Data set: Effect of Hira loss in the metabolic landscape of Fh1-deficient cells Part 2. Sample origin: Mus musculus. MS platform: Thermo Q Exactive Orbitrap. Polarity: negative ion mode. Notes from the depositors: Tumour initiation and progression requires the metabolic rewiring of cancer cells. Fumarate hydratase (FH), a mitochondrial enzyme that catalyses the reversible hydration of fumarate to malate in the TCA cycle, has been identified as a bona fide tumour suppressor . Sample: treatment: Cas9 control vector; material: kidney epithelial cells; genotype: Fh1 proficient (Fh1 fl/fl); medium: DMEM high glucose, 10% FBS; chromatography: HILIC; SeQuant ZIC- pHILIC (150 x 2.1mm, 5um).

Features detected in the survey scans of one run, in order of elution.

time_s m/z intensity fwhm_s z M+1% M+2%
707 260.980 6.8e5 9 - - -
707 300.049 5.4e5 17 1 13 -
707 239.077 5.2e5 9 - - -
707 225.062 4.1e5 7 - - -
707 547.170 3.6e5 6 - - -
707 125.024 3.2e5 7 - - -
707 204.051 2.4e5 5 - - -
707 390.145 2.4e5 9 - - -
707 374.157 1.9e5 10 - - -
707 93.019 1.9e5 54 - - -
707 246.017 1.9e5 7 - - -
707 80.917 1.8e5 10 - - -
707 141.019 1.7e5 11 - - -
707 159.030 1.7e5 7 - - -
707 113.061 1.6e5 59 - - -
707 308.058 1.6e5 7 - - -
707 334.126 1.6e5 7 - - -
707 186.041 1.5e5 5 - - -
707 304.061 1.3e5 25 - - -
707 381.102 1.3e5 6 - - -
707 235.014 1.1e5 9 - - -
707 722.249 1.1e5 4 - - -
707 169.123 1.1e5 50 - - -
707 360.142 1.0e5 7 - - -
707 88.988 9.7e4 6 - - -
707 206.047 9.3e4 14 - - -
708 191.020 9.2e5 71 - - -
708 124.007 8.3e5 7 - - -
708 260.089 7.4e5 6 - - -
708 278.981 4.0e5 9 - - -
708 133.014 2.0e5 12 - - -
708 294.050 1.8e5 5 - - -
708 95.976 1.6e5 11 - - -
708 394.067 1.4e5 5 - - -
708 177.040 1.1e5 15 - - -
708 189.052 1.1e5 9 - - -
708 245.033 1.0e5 17 - - -
708 265.148 9.9e4 11 - - -
708 123.009 8.2e4 17 - - -
709 412.074 6.7e5 6 - - -
